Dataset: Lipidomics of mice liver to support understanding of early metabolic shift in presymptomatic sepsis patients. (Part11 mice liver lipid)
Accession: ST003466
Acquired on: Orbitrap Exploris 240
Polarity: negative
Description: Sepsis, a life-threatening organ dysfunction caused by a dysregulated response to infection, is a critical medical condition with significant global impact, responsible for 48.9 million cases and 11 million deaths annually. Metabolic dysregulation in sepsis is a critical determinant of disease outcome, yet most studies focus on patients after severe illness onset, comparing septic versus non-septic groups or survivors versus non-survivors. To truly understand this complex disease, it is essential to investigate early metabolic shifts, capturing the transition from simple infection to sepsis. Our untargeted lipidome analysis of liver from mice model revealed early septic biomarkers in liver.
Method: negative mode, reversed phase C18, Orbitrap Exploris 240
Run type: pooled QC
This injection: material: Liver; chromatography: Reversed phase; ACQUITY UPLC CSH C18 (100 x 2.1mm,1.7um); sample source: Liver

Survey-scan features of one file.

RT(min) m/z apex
0.89 388.155 5.3e5
0.89 507.983 2.9e5
0.90 586.315 2.1e5
0.91 209.013 8.1e5
0.91 433.956 3.8e5
0.92 423.928 1.8e5
0.93 519.043 1.8e5
0.94 562.315 3.0e5
0.94 473.073 2.3e5
0.94 219.845 2.1e5
0.94 221.842 1.6e5
0.96 225.025 2.4e5
0.97 519.007 6.0e5
0.97 535.019 3.6e5
0.97 224.027 2.8e5
0.97 207.976 2.1e5
0.98 742.288 7.8e5
0.98 680.318 7.0e5
0.98 562.012 4.9e5
0.98 810.275 3.8e5
0.98 602.301 2.8e5
0.98 499.907 2.3e5
0.98 872.246 2.1e5
0.98 518.968 1.8e5
0.98 878.263 1.6e5
1.00 507.939 7.0e5
1.00 680.075 4.3e5
1.00 517.968 3.3e5
1.00 664.292 2.4e5
1.00 497.910 2.2e5
1.01 533.059 1.5e6
1.01 359.084 7.6e5
1.01 479.030 7.0e5
1.01 401.052 4.5e5
1.01 349.055 2.6e5
1.01 553.981 2.0e5
1.01 651.122 1.9e5
1.01 552.309 1.7e5
1.03 565.012 1.1e6
1.03 654.236 6.4e5
1.03 475.053 5.2e5
1.03 592.266 5.0e5
1.03 722.222 3.3e5
1.03 784.193 1.9e5
1.04 523.969 1.0e6
1.04 555.026 7.7e5
1.04 513.940 7.5e5
1.04 515.938 7.0e5
1.04 477.050 6.7e5
1.04 718.288 5.5e5
1.04 656.318 5.1e5
1.04 479.047 4.5e5
1.04 533.997 3.3e5
1.04 579.064 3.1e5
1.04 786.276 2.4e5
1.04 471.999 2.1e5
1.04 295.228 1.9e5
1.05 833.071 8.5e5
1.05 801.138 5.5e5
1.05 452.071 2.6e5
1.05 201.071 2.2e5
1.05 345.032 2.1e5
1.05 449.043 2.1e5
1.06 632.318 1.0e6
1.06 694.288 9.7e5
1.06 582.002 8.1e5
1.06 203.087 7.7e5
1.06 516.024 6.2e5
1.06 865.090 3.4e5
1.06 501.050 2.9e5
1.06 616.293 2.9e5
1.06 431.032 2.8e5
1.06 387.097 2.0e5
1.06 595.096 1.9e5
1.06 892.232 1.8e5
1.07 845.165 1.6e6
1.07 547.073 9.8e5
1.07 831.112 8.7e5
1.07 475.071 8.5e5
1.07 470.020 8.1e5
1.07 423.074 6.3e5
1.07 471.020 5.6e5
1.07 762.275 4.4e5
1.07 530.024 3.7e5
1.07 554.302 3.5e5
1.07 866.087 3.4e5
1.07 472.017 3.4e5
1.07 538.315 3.2e5
1.07 504.310 2.9e5
1.07 519.995 2.8e5
1.07 203.074 2.7e5
1.07 824.246 2.6e5
1.07 487.021 2.4e5
1.07 826.118 2.1e5
1.07 517.119 1.9e5
1.07 700.305 1.8e5
1.08 571.973 7.2e5
1.08 630.236 4.4e5
1.08 568.265 3.7e5
1.08 546.076 3.2e5
